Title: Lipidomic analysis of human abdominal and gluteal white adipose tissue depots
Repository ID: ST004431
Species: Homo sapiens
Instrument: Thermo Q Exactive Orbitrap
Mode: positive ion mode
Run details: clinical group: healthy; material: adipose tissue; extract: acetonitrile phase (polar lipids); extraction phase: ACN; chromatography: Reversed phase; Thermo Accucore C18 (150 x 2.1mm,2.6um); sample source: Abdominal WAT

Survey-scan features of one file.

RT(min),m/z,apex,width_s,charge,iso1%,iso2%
25.58,446.3484,6.3e4,175,-,-,-
25.58,845.8014,6.1e4,322,-,-,-
25.58,674.7755,5.5e4,21,-,-,-
25.63,369.2640,6.0e4,151,-,-,-
25.63,509.3888,5.4e4,21,-,-,-
25.63,263.0820,5.2e4,24,-,-,-
25.63,679.3671,4.4e4,16,-,-,-
25.67,421.8894,7.1e4,322,-,-,-
25.67,638.5730,5.0e4,21,-,-,-
25.67,627.2377,4.7e4,24,-,-,-
25.72,787.8428,9.2e4,736,-,-,-
25.72,906.8275,7.5e4,149,-,-,-
25.72,358.1509,5.9e4,80,-,-,-
25.72,266.1735,5.2e4,58,-,-,-
25.76,556.9443,5.9e4,112,-,-,-
25.81,475.4155,4.3e4,24,-,-,-
25.85,855.8304,7.2e4,168,-,-,-
25.85,774.2751,5.6e4,37,-,-,-
25.85,372.1667,5.1e4,66,-,-,-
25.89,371.8852,6.1e4,138,-,-,-
25.89,270.3162,5.8e4,27,-,-,-
25.89,426.2190,5.8e4,77,-,-,-
25.89,528.9134,5.4e4,101,-,-,-
25.94,643.8362,5.3e4,32,-,-,-
25.94,269.1371,4.8e4,27,-,-,-
25.98,642.5333,6.2e4,45,-,-,-
26.03,542.9291,5.7e4,35,-,-,-
26.03,585.5296,5.3e4,45,-,-,-
26.03,549.4884,5.1e4,50,-,-,-
26.03,601.4720,5.1e4,66,-,-,-
26.03,548.3476,4.8e4,32,-,-,-
26.07,659.5151,5.7e4,48,-,-,-
26.12,406.9537,5.5e4,37,-,-,-
26.16,312.2534,7.4e4,276,-,-,-
26.16,820.7795,5.7e4,82,-,-,-
26.16,326.3424,4.9e4,43,-,-,-
26.20,303.2900,5.1e4,21,-,-,-
26.20,710.6301,5.0e4,21,-,-,-
26.20,518.3703,4.7e4,40,-,-,-
26.25,489.8771,7.0e4,218,-,-,-
26.25,635.8809,5.0e4,24,-,-,-
26.25,329.1596,4.5e4,24,-,-,-
26.29,964.7858,6.8e4,247,-,-,-
26.29,420.9689,6.3e4,143,-,-,-
26.29,548.3475,4.5e4,19,-,-,-
26.34,855.8300,5.7e4,19,-,-,-
26.38,427.2462,7.5e4,245,-,-,-
26.38,886.7683,6.5e4,56,-,-,-
26.38,852.7315,6.2e4,42,-,-,-
26.38,556.9443,6.2e4,21,-,-,-
26.38,464.9123,5.2e4,64,-,-,-
26.38,362.2908,4.5e4,69,-,-,-
26.38,509.3889,4.3e4,32,-,-,-
26.43,638.5732,6.4e4,42,-,-,-
26.43,601.4718,6.0e4,50,-,-,-
26.43,561.1110,4.6e4,21,-,-,-
26.47,464.8953,5.8e4,16,-,-,-
26.47,283.1532,5.3e4,48,-,-,-
26.47,432.9191,5.2e4,27,-,-,-
26.47,341.2689,5.2e4,141,-,-,-
26.51,615.5798,4.9e4,27,-,-,-
26.56,850.7182,4.7e4,29,-,-,-
26.60,696.5787,6.2e4,130,-,-,-
26.60,402.3586,5.5e4,21,-,-,-
26.65,416.3744,5.8e4,42,-,-,-
26.69,399.2514,1.7e5,1747,-,-,-
26.69,867.7844,1.2e5,992,-,-,-
26.73,325.2928,1.8e5,13,-,-,-
26.73,261.1490,7.1e4,143,-,-,-
26.73,326.2331,5.3e4,205,-,-,-
26.78,566.5713,6.4e4,101,-,-,-
26.82,306.2431,6.8e4,173,-,-,-
26.82,267.2324,5.9e4,13,-,-,-
26.82,774.2744,5.9e4,69,-,-,-
26.82,426.2189,5.6e4,40,-,-,-
26.82,399.3476,5.4e4,45,-,-,-
26.87,270.3161,6.4e4,32,-,-,-
26.87,852.7316,5.7e4,37,-,-,-
26.91,257.1904,1.3e5,590,-,-,-
26.91,550.2187,9.6e4,465,-,-,-
26.91,648.4636,9.5e4,436,-,-,-
26.91,902.8174,6.1e4,24,-,-,-
26.91,460.2932,5.8e4,117,-,-,-
26.91,740.7660,5.3e4,16,-,-,-
26.91,585.5292,4.8e4,29,-,-,-
26.96,422.3271,1.5e5,433,-,-,-
26.96,315.2535,1.1e5,777,-,-,-
26.96,593.5993,7.4e4,274,-,-,-
26.96,476.3307,6.6e4,50,-,-,-
26.96,281.2117,6.5e4,311,-,-,-
26.96,328.2569,6.2e4,207,-,-,-
26.96,638.5730,5.6e4,29,-,-,-
27.00,433.3321,1.4e5,430,-,-,-
27.00,282.2797,7.7e4,534,-,-,-
27.00,633.8073,4.9e4,24,-,-,-
27.04,252.0506,1.0e5,582,-,-,-
27.04,285.2986,8.9e4,990,-,-,-
27.04,832.2419,7.2e4,287,-,-,-
27.04,874.5172,4.3e4,19,-,-,-
27.09,280.1629,2.6e5,716,-,-,-
27.09,487.8031,6.7e4,21,-,-,-
27.09,659.5142,6.3e4,85,-,-,-
27.09,415.1065,6.1e4,117,-,-,-
27.13,450.3585,8.6e4,212,-,-,-
27.13,874.7870,8.1e4,250,-,-,-
27.13,383.3162,7.3e4,457,-,-,-
27.13,627.2373,6.2e4,82,-,-,-
27.13,404.8223,5.1e4,29,-,-,-
27.13,405.2643,4.9e4,48,-,-,-
27.18,518.3702,5.3e4,29,-,-,-
27.18,552.5076,5.2e4,29,-,-,-
27.18,553.7934,5.1e4,32,-,-,-
27.18,294.2409,5.1e4,21,-,-,-
27.18,390.7995,4.6e4,16,-,-,-
27.22,301.9008,9.6e4,1079,-,-,-
27.22,459.3030,8.8e4,764,-,-,-
27.22,699.5973,8.1e4,591,-,-,-
27.22,855.7424,6.7e4,72,-,-,-
27.22,311.2949,5.7e4,61,-,-,-
27.31,308.2800,1.0e5,936,-,-,-
27.31,528.7715,5.4e4,64,-,-,-
27.31,556.9442,5.3e4,40,-,-,-
27.35,331.0026,4.3e5,755,-,-,-
27.35,549.5082,2.9e5,412,-,-,-
27.35,328.0819,2.5e5,729,-,-,-
27.35,558.5105,8.6e4,665,-,-,-
27.35,356.3891,6.6e4,154,-,-,-
27.35,264.8530,6.5e4,42,-,-,-
27.35,419.8151,6.3e4,80,-,-,-
27.35,761.2215,6.2e4,53,-,-,-
27.35,794.7242,5.9e4,159,-,-,-
27.35,391.3415,5.6e4,27,-,-,-
27.35,266.8500,5.5e4,61,-,-,-
27.40,334.8373,7.5e4,202,-,-,-
27.40,362.2907,5.2e4,45,-,-,-
27.40,489.8767,5.0e4,35,-,-,-
27.44,267.2323,6.5e4,74,-,-,-
27.44,485.8063,5.7e4,88,-,-,-
27.44,633.8066,5.7e4,13,-,-,-
27.44,261.2216,5.5e4,48,-,-,-
27.44,341.2687,5.1e4,42,-,-,-
27.49,448.3512,9.0e4,611,-,-,-
27.49,363.1721,7.2e4,279,-,-,-
27.49,281.8431,5.7e4,32,-,-,-
27.49,742.7628,5.7e4,24,-,-,-
27.49,493.1226,5.6e4,29,-,-,-
27.49,555.7904,5.6e4,27,-,-,-
27.49,550.5113,5.5e4,80,-,-,-
27.49,450.8962,4.8e4,16,-,-,-
27.53,284.9617,2.9e5,406,-,-,-
27.53,256.8212,6.2e4,88,-,-,-
27.53,460.7837,5.7e4,50,-,-,-
27.53,448.2812,5.4e4,32,-,-,-
27.58,332.8403,6.8e4,173,-,-,-
27.58,275.2009,5.0e4,24,-,-,-
27.62,637.3064,2.0e5,681,-,-,-
27.62,326.3423,7.7e4,135,-,-,-
27.62,504.3210,6.6e4,151,-,-,-
27.62,613.1837,4.8e4,35,-,-,-
27.66,359.8594,9.7e4,364,-,-,-
27.66,601.4717,6.0e4,19,-,-,-
27.66,293.8690,5.8e4,29,-,-,-
27.66,317.3053,5.1e4,40,-,-,-
27.71,420.3197,1.8e5,518,-,-,-
27.71,665.4617,8.5e4,585,-,-,-
27.71,475.3106,8.5e4,817,-,-,-
27.71,370.2956,8.5e4,1235,-,-,-
27.71,291.8719,7.6e4,178,-,-,-
27.71,311.1271,6.3e4,154,-,-,-
27.71,879.8210,6.3e4,90,-,-,-
27.71,614.5730,6.1e4,212,-,-,-
27.71,361.8564,6.0e4,125,-,-,-
27.71,351.2530,5.6e4,37,-,-,-
27.75,495.8348,1.3e5,507,-,-,-
27.75,837.7373,8.3e4,508,-,-,-
27.75,846.4859,7.3e4,327,-,-,-
27.75,252.2041,5.8e4,40,-,-,-
27.80,376.2700,1.3e5,425,-,-,-
27.80,313.0976,1.1e5,367,-,-,-
27.80,675.4156,8.1e4,178,-,-,-
27.80,303.2899,6.6e4,69,-,-,-
27.80,480.3695,5.5e4,77,-,-,-
27.80,338.3422,5.3e4,66,-,-,-
27.80,774.2747,5.1e4,58,-,-,-
27.84,392.7961,6.5e4,101,-,-,-
27.84,633.8073,5.8e4,37,-,-,-
27.84,344.2991,5.2e4,16,-,-,-
27.89,255.2323,1.5e5,944,-,-,-
27.93,400.8282,1.6e5,377,-,-,-
27.93,655.5719,7.2e4,492,-,-,-
27.93,461.3650,5.5e4,21,-,-,-
27.93,710.6298,4.9e4,16,-,-,-
27.97,337.2164,8.3e4,494,-,-,-
27.97,324.2174,5.4e4,32,-,-,-
27.97,546.9154,5.2e4,21,-,-,-
28.02,402.3583,6.6e4,66,-,-,-
28.02,552.5078,6.4e4,50,-,-,-
28.02,523.4733,5.9e4,143,-,-,-
28.02,405.2644,5.5e4,32,-,-,-
28.06,306.2430,5.9e4,40,-,-,-
28.11,270.2796,1.3e5,465,-,-,-
28.15,253.1803,1.1e5,430,-,-,-
28.15,429.8442,1.0e5,534,-,-,-
28.15,537.1674,7.0e4,125,-,-,-
28.15,417.8183,6.7e4,112,-,-,-
28.15,329.3612,5.2e4,61,-,-,-
28.19,263.0819,1.0e5,382,-,-,-
28.19,369.2640,6.4e4,77,-,-,-
28.19,329.1598,5.7e4,50,-,-,-
28.19,367.2468,5.2e4,27,-,-,-
28.24,378.9012,7.2e4,45,-,-,-
28.28,439.1512,6.6e4,90,-,-,-
28.28,701.2560,6.6e4,420,-,-,-
28.28,280.2357,6.4e4,239,-,-,-
28.28,269.1369,6.3e4,112,-,-,-
28.28,627.2368,5.9e4,96,-,-,-
28.28,317.1154,5.9e4,27,-,-,-
28.28,391.3416,5.8e4,40,-,-,-
28.28,341.2687,5.5e4,24,-,-,-
28.33,659.5145,6.5e4,29,-,-,-
28.33,353.2306,6.0e4,72,-,-,-
28.37,314.1473,2.4e5,747,-,-,-
28.37,427.8473,1.4e5,540,-,-,-
28.37,563.8226,1.2e5,523,-,-,-
28.37,269.2480,1.0e5,1270,-,-,-
28.37,557.8642,5.0e4,32,-,-,-
28.37,266.8500,4.9e4,35,-,-,-
28.42,333.3004,9.2e4,1233,-,-,-
28.42,531.4092,7.0e4,258,-,-,-
28.42,476.3298,5.8e4,27,-,-,-
28.42,460.2933,5.5e4,40,-,-,-
28.42,272.2225,5.3e4,61,-,-,-
28.46,696.5785,6.0e4,35,-,-,-
28.46,390.3223,5.5e4,101,-,-,-
28.46,336.2387,5.5e4,37,-,-,-
28.46,481.2850,5.0e4,29,-,-,-
28.51,536.8034,1.4e5,377,-,-,-
28.51,475.4154,7.3e4,196,-,-,-
28.51,283.1527,5.6e4,37,-,-,-
28.55,402.8251,1.6e5,388,-,-,-
28.55,363.2533,1.3e5,529,-,-,-
28.55,470.8127,1.3e5,377,-,-,-
28.55,324.2173,6.0e4,58,-,-,-
28.55,852.7310,5.8e4,61,-,-,-
28.55,830.8089,4.9e4,21,-,-,-
28.59,894.8106,6.7e4,40,-,-,-
28.64,274.8817,1.0e5,369,-,-,-
28.64,907.7806,7.9e4,43,-,-,-
28.64,638.5732,6.7e4,90,-,-,-
28.64,267.2324,6.0e4,24,-,-,-
28.64,333.3350,5.8e4,146,-,-,-
28.64,643.8357,5.6e4,40,-,-,-
28.64,559.5171,5.1e4,72,-,-,-
28.68,277.1288,1.7e5,875,-,-,-
28.68,644.4954,1.2e5,1017,-,-,-
28.68,862.7510,1.1e5,678,1,43,-
28.68,684.4899,6.4e4,61,-,-,-
28.68,317.3054,5.2e4,43,-,-,-
28.68,544.4244,4.6e4,24,-,-,-
28.73,646.3810,3.1e5,769,-,-,-
28.73,270.3161,5.8e4,117,-,-,-
28.77,468.8159,1.3e5,380,-,-,-
28.77,453.3988,8.0e4,960,-,-,-
28.77,659.5143,6.9e4,141,-,-,-
28.77,537.1674,5.7e4,29,-,-,-
28.82,314.2777,1.0e5,1235,-,-,-
28.82,585.5295,6.2e4,125,-,-,-
28.82,329.1596,5.6e4,29,-,-,-
28.82,808.7519,5.3e4,35,-,-,-
28.82,298.2022,4.9e4,13,-,-,-
28.86,619.3531,8.8e4,603,-,-,-
28.90,457.2747,6.9e4,32,-,-,-
28.90,271.1158,6.2e4,74,-,-,-
28.90,546.9156,5.5e4,58,-,-,-
28.95,259.1909,1.4e5,758,-,-,-
28.95,367.2465,7.2e4,45,-,-,-
28.95,427.2460,5.4e4,45,-,-,-
28.99,688.5223,7.3e4,545,-,-,-
28.99,537.3954,6.4e4,27,-,-,-
28.99,432.2815,6.1e4,48,-,-,-
28.99,405.2644,5.7e4,21,-,-,-
29.04,647.3847,1.2e5,609,-,-,-
29.04,268.2123,1.1e5,1392,-,-,-
29.04,392.7960,5.7e4,19,-,-,-
29.04,341.2687,5.4e4,32,-,-,-
29.08,527.4357,1.5e5,955,-,-,-
29.08,252.2040,6.1e4,19,-,-,-
29.08,549.4885,5.4e4,32,-,-,-
29.08,761.2218,5.3e4,24,-,-,-
29.13,604.7910,1.3e5,372,-,-,-
29.17,565.8196,7.8e4,428,-,-,-
29.17,300.2174,6.4e4,61,-,-,-
29.17,371.8852,6.2e4,53,-,-,-
29.17,391.3417,5.9e4,48,-,-,-
29.21,341.0941,7.0e4,289,-,-,-
29.21,808.7528,6.5e4,40,-,-,-
29.26,408.9173,5.6e4,40,-,-,-
29.26,464.8952,4.9e4,16,-,-,-
29.30,425.3661,1.2e5,822,-,-,-
29.30,364.3427,1.1e5,1300,-,-,-
29.35,584.4742,1.8e5,811,-,-,-
29.35,838.7500,1.5e5,1014,-,-,-
29.35,288.2538,1.0e5,1289,-,-,-
29.35,638.3098,8.3e4,428,-,-,-
29.35,559.5164,6.3e4,19,-,-,-
29.39,273.2623,1.1e5,1311,-,-,-
29.39,592.5422,1.1e5,558,-,-,-
29.39,279.1805,9.2e4,1211,-,-,-
29.39,371.3272,7.8e4,601,-,-,-
29.39,696.5789,6.2e4,50,-,-,-
29.43,265.2167,1.2e5,817,-,-,-
29.43,513.4200,1.1e5,491,-,-,-
29.43,497.8318,7.7e4,555,-,-,-
29.43,358.2009,5.5e4,48,-,-,-
29.48,820.7395,5.4e4,27,-,-,-
29.52,289.2742,1.2e5,571,-,-,-
29.52,335.2211,8.5e4,665,-,-,-
29.52,863.7536,5.6e4,24,-,-,-
29.57,551.5043,1.4e5,790,-,-,-
29.57,306.2430,6.8e4,40,-,-,-
29.61,273.1854,2.4e5,681,-,-,-
29.61,330.0089,1.4e5,550,-,-,-
29.61,281.2116,6.4e4,61,-,-,-
29.61,351.2526,5.7e4,21,-,-,-
29.66,522.3857,8.9e4,475,-,-,-
29.66,296.2307,6.0e4,228,-,-,-
29.66,481.2846,5.3e4,21,-,-,-
29.70,275.2586,1.7e5,537,-,-,-
29.70,538.8005,1.3e5,398,-,-,-
29.70,257.0999,9.4e4,883,-,-,-
29.70,312.2532,7.3e4,77,-,-,-
29.70,726.6244,6.4e4,90,-,-,-
29.70,894.8101,6.2e4,61,-,-,-
29.70,794.7235,6.2e4,24,-,-,-
29.70,439.1511,6.1e4,43,-,-,-
29.70,601.4715,5.9e4,96,-,-,-
29.70,407.2797,5.2e4,16,-,-,-
29.74,309.2277,1.8e5,1586,-,-,-
29.74,252.1892,1.3e5,1335,-,-,-
29.74,328.2567,5.7e4,50,-,-,-
29.74,269.1369,5.5e4,50,-,-,-
29.79,742.7627,8.8e4,279,-,-,-
29.79,369.2638,7.1e4,58,-,-,-
29.79,329.1597,7.1e4,58,-,-,-
29.79,291.8720,7.0e4,19,-,-,-
29.79,390.3222,6.6e4,35,-,-,-
29.79,341.2683,6.4e4,13,-,-,-
29.79,585.4770,6.2e4,16,-,-,-
29.79,475.4152,6.1e4,32,-,-,-
29.79,413.2380,5.1e4,29,-,-,-
29.83,426.2188,8.3e4,319,-,-,-
29.83,255.1960,7.2e4,564,-,-,-
29.83,267.2322,6.8e4,53,-,-,-
29.83,546.9152,6.3e4,45,-,-,-
29.83,476.9046,6.3e4,74,-,-,-
29.83,325.2927,6.3e4,45,-,-,-
29.83,357.2041,6.1e4,58,-,-,-
29.83,326.3423,5.6e4,19,-,-,-
29.92,554.4631,9.9e4,430,-,-,-
29.92,615.4870,9.0e4,1035,-,-,-
29.92,907.7802,7.1e4,194,-,-,-
29.92,855.7429,6.5e4,24,-,-,-
29.92,326.2331,5.9e4,11,-,-,-
29.97,866.7808,2.1e5,606,-,-,-
29.97,674.7754,1.0e5,351,-,-,-
29.97,810.7518,8.4e4,343,-,-,-
29.97,904.7624,7.2e4,242,-,-,-
29.97,269.1748,7.1e4,486,-,-,-
29.97,552.5074,6.3e4,24,-,-,-
29.97,820.7397,6.2e4,24,-,-,-
29.97,300.2173,6.1e4,24,-,-,-
29.97,532.3853,5.5e4,45,-,-,-
30.01,344.8662,1.6e5,409,-,-,-
30.01,631.8099,1.1e5,449,-,-,-
30.01,288.9557,1.0e5,404,-,-,-
30.01,457.2753,6.0e4,27,-,-,-
30.05,864.7659,2.6e5,1027,-,-,-
30.05,836.7347,1.3e5,753,-,-,-
30.05,276.8788,7.6e4,207,-,-,-
30.05,559.5166,6.7e4,29,-,-,-
30.05,283.1527,6.0e4,37,-,-,-
30.10,541.4516,7.6e4,425,-,-,-
30.10,614.5729,6.5e4,45,-,-,-
30.10,298.2460,6.0e4,50,-,-,-
30.10,879.8218,5.6e4,53,-,-,-
30.14,586.5420,2.3e5,1000,-,-,-
30.14,287.2222,1.0e5,740,-,-,-
30.19,464.9122,9.9e4,284,-,-,-
30.19,335.2565,7.6e4,540,-,-,-
30.19,549.4883,5.5e4,35,-,-,-
30.19,351.2527,5.4e4,29,-,-,-
30.23,313.2741,4.6e5,1493,-,-,-
30.23,672.5265,7.7e4,617,-,-,-
30.23,660.2918,6.8e4,173,-,-,-
30.23,439.1510,5.9e4,16,-,-,-
30.23,295.2125,5.8e4,21,-,-,-
30.28,600.4687,1.9e5,1051,-,-,-
30.28,381.2255,1.0e5,473,-,-,-
30.32,342.8692,2.6e5,502,-,-,-
30.32,396.3677,2.1e5,803,-,-,-
